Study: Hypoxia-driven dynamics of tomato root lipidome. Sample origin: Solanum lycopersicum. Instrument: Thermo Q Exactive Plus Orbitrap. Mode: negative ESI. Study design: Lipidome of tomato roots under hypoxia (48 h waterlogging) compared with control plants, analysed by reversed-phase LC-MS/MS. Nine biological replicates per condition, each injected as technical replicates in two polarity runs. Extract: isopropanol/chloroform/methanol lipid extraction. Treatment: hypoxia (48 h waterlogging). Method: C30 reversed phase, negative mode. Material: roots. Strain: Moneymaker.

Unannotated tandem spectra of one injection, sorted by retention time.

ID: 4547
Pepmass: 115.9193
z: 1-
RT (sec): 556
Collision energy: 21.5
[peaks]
99.9243(0.100)
115.9193(1.000)
END

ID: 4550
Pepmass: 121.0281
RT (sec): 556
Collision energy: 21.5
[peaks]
56.0335(0.018)
94.0285(0.021)
121.0281(1.000)
END

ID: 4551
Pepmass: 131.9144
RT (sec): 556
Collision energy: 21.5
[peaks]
99.9242(0.125)
100.9323(0.059)
115.9193(1.000)
END

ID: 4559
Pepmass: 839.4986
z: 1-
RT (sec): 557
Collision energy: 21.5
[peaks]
61.0903(0.018)
281.8875(0.021)
569.0428(0.026)
839.4986(1.000)
END

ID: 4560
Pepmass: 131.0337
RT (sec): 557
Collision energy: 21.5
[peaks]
85.0647(0.127)
87.0436(0.541)
99.9243(0.550)
113.9247(1.000)
116.9667(0.122)
END

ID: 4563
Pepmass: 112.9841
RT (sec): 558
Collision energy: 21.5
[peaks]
68.9942(1.000)
112.9842(0.091)
END

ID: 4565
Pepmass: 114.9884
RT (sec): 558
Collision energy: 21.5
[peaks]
68.9942(0.456)
70.0122(0.313)
70.0163(0.064)
97.9296(0.098)
99.9243(1.000)
114.9880(0.041)
END

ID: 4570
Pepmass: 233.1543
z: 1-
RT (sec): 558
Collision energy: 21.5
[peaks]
52.9047(0.016)
83.0487(0.022)
188.9418(0.025)
219.0492(0.024)
233.1542(1.000)
END

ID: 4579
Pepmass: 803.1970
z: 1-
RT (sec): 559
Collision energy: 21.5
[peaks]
91.0205(0.252)
152.9336(0.040)
165.0398(1.000)
223.0276(0.470)
239.0598(0.500)
304.8853(0.044)
410.7763(0.045)
478.4926(0.043)
END

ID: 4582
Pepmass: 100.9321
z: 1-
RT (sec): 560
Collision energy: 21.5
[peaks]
68.9649(0.400)
100.9321(1.000)
END

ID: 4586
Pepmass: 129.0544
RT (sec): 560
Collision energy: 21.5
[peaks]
71.1908(0.436)
71.1949(1.000)
72.7591(0.244)
86.0204(0.267)
89.6079(0.284)
END

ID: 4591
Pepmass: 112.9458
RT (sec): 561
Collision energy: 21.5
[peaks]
68.9942(1.000)
END

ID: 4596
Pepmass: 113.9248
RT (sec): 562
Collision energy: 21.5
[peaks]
68.9942(1.000)
69.9975(0.843)
70.9237(0.166)
97.9297(0.073)
113.9248(0.852)
END

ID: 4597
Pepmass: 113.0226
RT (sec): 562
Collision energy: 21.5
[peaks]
68.9942(1.000)
END

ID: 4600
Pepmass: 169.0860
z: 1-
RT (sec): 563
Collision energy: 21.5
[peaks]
70.8793(0.295)
70.8838(0.197)
125.0960(1.000)
155.0208(0.067)
169.0860(0.479)
END

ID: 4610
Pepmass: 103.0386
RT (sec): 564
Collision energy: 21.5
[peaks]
54.9763(0.146)
57.0331(1.000)
59.0486(0.217)
100.9245(0.419)
103.0386(0.290)
END

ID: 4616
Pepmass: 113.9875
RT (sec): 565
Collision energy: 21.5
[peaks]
68.9942(1.000)
69.9976(0.864)
97.9298(0.114)
113.9875(0.180)
END

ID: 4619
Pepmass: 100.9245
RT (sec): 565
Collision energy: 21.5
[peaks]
70.8867(0.169)
100.9245(1.000)
END

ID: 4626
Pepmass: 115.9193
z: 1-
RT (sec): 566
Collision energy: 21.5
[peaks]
68.9599(0.101)
99.9243(0.098)
115.9193(1.000)
END

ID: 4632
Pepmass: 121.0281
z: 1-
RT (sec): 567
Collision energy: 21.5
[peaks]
52.8940(0.020)
56.9214(0.020)
94.0274(0.022)
121.0281(1.000)
END

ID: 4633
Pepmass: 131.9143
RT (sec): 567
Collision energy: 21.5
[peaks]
99.9242(0.173)
100.9321(0.052)
115.9193(1.000)
END

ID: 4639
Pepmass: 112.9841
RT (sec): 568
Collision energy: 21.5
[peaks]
68.9942(1.000)
112.9841(0.099)
END

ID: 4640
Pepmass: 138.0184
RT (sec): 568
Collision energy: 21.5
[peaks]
50.5523(0.045)
62.4560(0.050)
71.1938(0.239)
97.3419(0.052)
108.0203(0.143)
138.0184(1.000)
END

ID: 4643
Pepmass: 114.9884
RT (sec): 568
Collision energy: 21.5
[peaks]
68.9943(0.511)
71.0443(0.174)
71.0486(0.182)
97.9298(0.146)
99.9243(1.000)
109.9320(0.055)
114.9890(0.074)
END

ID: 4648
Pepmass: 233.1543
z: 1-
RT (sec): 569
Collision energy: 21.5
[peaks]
70.0529(0.015)
75.9091(0.014)
83.0486(0.021)
99.0218(0.018)
139.9822(0.016)
188.9416(0.019)
233.1542(1.000)
END

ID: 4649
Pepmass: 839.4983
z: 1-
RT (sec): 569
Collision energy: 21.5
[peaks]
88.0896(0.024)
167.0029(0.023)
330.4031(0.027)
461.3682(0.026)
622.1683(0.027)
747.2932(0.029)
839.5004(1.000)
END

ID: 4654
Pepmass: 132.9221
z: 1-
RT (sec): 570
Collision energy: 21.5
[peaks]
100.9322(0.070)
115.9193(1.000)
116.9192(0.054)
132.9221(0.219)
END

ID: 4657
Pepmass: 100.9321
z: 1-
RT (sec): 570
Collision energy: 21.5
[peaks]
50.9512(0.012)
89.9679(0.012)
100.9321(1.000)
END

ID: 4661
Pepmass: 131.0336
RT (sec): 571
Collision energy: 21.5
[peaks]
85.0644(0.439)
87.0436(0.654)
99.9243(0.630)
113.9245(1.000)
131.0339(0.335)
END

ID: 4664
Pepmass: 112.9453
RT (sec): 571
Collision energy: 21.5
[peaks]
68.9942(1.000)
END

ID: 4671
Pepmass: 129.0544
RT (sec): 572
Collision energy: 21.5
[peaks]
53.6423(0.160)
57.0273(0.145)
70.3928(1.000)
70.3970(0.396)
83.7157(0.183)
85.0278(0.268)
127.3195(0.194)
END

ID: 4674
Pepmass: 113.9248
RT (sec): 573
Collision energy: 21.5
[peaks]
50.9433(0.031)
68.9942(1.000)
69.9976(0.711)
97.9296(0.076)
113.9248(0.687)
END

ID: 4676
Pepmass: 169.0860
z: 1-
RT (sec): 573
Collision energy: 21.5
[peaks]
71.0486(0.109)
106.0912(0.055)
125.0958(1.000)
169.0863(0.280)
END

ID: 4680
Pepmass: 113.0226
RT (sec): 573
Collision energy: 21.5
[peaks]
68.9942(1.000)
END

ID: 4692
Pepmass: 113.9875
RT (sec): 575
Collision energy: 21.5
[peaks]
59.0489(0.033)
68.9942(1.000)
69.9975(0.831)
97.9296(0.167)
113.9873(0.171)
END

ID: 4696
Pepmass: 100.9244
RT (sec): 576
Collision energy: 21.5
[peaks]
99.9243(0.345)
100.9017(0.007)
100.9245(0.391)
100.9321(1.000)
END

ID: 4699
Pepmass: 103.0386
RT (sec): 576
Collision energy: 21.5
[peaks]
52.9759(0.144)
57.0331(1.000)
59.0486(0.261)
100.9245(0.186)
103.0384(0.232)
END

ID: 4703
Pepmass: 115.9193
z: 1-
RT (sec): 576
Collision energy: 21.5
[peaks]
99.9242(0.107)
115.9193(1.000)
END

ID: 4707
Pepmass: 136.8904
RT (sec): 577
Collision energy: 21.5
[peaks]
87.0153(0.032)
93.0328(0.100)
93.0442(0.036)
136.8904(1.000)
END

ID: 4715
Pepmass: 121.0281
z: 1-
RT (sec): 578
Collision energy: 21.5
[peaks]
56.6254(0.017)
61.5292(0.018)
62.1096(0.016)
66.6247(0.017)
70.6055(0.133)
89.4264(0.019)
111.0265(0.018)
121.0281(1.000)
END
